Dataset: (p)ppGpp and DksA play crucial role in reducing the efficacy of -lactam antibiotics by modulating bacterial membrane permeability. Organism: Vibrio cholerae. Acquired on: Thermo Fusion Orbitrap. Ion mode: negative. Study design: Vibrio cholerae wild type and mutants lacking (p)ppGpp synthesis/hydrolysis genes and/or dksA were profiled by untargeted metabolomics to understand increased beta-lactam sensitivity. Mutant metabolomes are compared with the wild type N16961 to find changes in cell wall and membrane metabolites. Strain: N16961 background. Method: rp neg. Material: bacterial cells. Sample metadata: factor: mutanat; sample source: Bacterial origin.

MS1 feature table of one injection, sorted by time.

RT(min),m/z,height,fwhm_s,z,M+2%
0.47,218.8537,7.6e3,9,-,-
0.47,91.2348,6.7e3,23,-,-
0.47,165.9291,6.7e3,27,-,-
0.47,197.8079,6.7e3,12,-,-
0.47,241.8827,6.2e3,11,-,-
0.47,138.0195,5.9e3,9,-,-
0.47,259.8163,5.8e3,7,-,-
0.47,232.8587,5.8e3,11,-,-
0.47,320.9036,5.8e3,14,-,-
0.47,152.9253,5.6e3,18,-,-
0.47,257.9549,5.5e3,25,-,-
0.47,274.8590,5.3e3,16,-,-
0.47,387.8339,5.0e3,9,-,-
0.47,304.8695,4.7e3,11,-,-
0.47,214.8926,4.4e3,9,-,-
0.47,366.8700,4.2e3,16,-,-
0.47,138.8902,4.2e3,23,-,-
0.47,326.8467,4.1e3,12,-,-
0.47,160.8926,4.0e3,19,-,-
0.47,193.9322,3.6e3,18,-,-
0.47,108.9354,3.2e3,12,-,-
0.49,229.8743,3.5e4,11,-,-
0.49,233.9308,3.2e4,18,-,-
0.49,219.8455,2.7e4,14,-,-
0.49,224.9214,2.3e4,12,-,-
0.49,118.9267,2.3e4,16,-,-
0.49,265.8511,2.2e4,12,-,-
0.49,275.8799,2.1e4,12,-,-
0.49,221.8425,1.9e4,11,-,-
0.49,261.8511,1.7e4,11,-,-
0.49,267.8481,1.7e4,11,-,-
0.49,242.8875,1.6e4,9,-,-
0.49,323.9002,1.3e4,12,-,-
0.49,163.8973,1.1e4,7,-,-
0.49,236.9266,1.1e4,14,-,-
0.49,134.8945,1.1e4,9,-,-
0.49,325.8623,1.0e4,7,-,-
0.49,209.8338,9.0e3,9,-,-
0.49,302.8989,8.3e3,11,-,-
0.49,201.9061,7.5e3,12,-,-
0.49,277.8769,6.5e3,11,-,-
0.49,163.8468,3.0e3,9,-,-
0.52,135.9018,3.5e4,9,-,-
0.52,365.8834,3.3e4,9,-,-
0.52,197.9024,3.2e4,11,-,-
0.52,129.9362,3.1e4,7,-,-
0.52,227.8944,2.7e4,11,-,-
0.52,322.8870,2.3e4,5,-,-
0.52,291.8839,1.9e4,9,-,-
0.52,125.8730,1.6e4,7,-,-
0.52,166.9243,1.6e4,5,-,-
0.52,127.8701,1.4e4,7,-,-
0.52,199.8994,1.3e4,9,-,-
0.52,277.9041,1.1e4,5,-,-
0.52,137.8989,9.7e3,7,-,-
0.52,187.8736,9.7e3,9,-,-
0.52,265.8774,8.6e3,9,-,-
0.52,333.8949,7.9e3,5,-,-
0.52,170.8332,7.3e3,7,-,-
0.52,181.9174,6.1e3,9,-,-
0.52,159.8938,5.7e3,23,-,-
0.52,115.0147,3.4e3,25,-,-
0.55,184.9159,2.2e4,5,-,-
0.55,367.9066,1.4e4,7,-,-
0.70,158.8466,2.1e4,11,-,-
0.73,289.0332,3.6e4,5,-,-
0.73,211.0014,3.2e4,7,-,-
0.73,223.8316,2.4e4,7,-,-
0.76,316.7073,2.8e4,7,-,-
0.76,385.0657,2.7e4,7,-,-
0.76,231.0160,2.2e4,7,-,-
0.76,318.7045,1.5e4,7,-,-
0.76,166.8348,1.5e4,9,-,-
0.76,164.8381,1.3e4,14,-,-
0.76,138.9801,1.2e4,7,-,-
0.76,195.0512,1.2e4,7,-,-
0.76,211.8742,1.2e4,12,-,-
0.76,257.0070,1.1e4,28,-,-
0.76,166.8366,1.1e4,9,-,-
0.76,197.8420,7.9e3,12,-,-
0.79,343.9951,3.2e4,7,-,-
0.79,497.0449,3.2e4,7,-,-
0.79,331.0551,3.0e4,9,-,-
0.79,179.8419,2.0e4,14,-,-
0.79,272.0003,1.9e4,7,-,-
0.79,493.0017,1.8e4,9,-,-
0.79,196.8949,1.6e4,16,-,-
0.79,154.8984,1.5e4,14,-,-
0.79,402.0111,1.4e4,7,-,-
0.79,174.8872,1.1e4,11,-,-
0.79,156.8955,1.1e4,7,-,-
0.79,260.7676,8.0e3,7,-,-
0.79,181.8389,5.8e3,12,-,-
0.79,204.0581,4.4e3,11,-,-
0.82,142.9750,3.7e4,23,-,-
0.82,201.0881,3.5e4,5,-,-
0.82,380.0034,3.3e4,5,-,-
0.82,304.1152,3.3e4,7,-,-
0.82,217.0831,3.3e4,5,-,-
0.82,127.8701,3.0e4,37,-,-
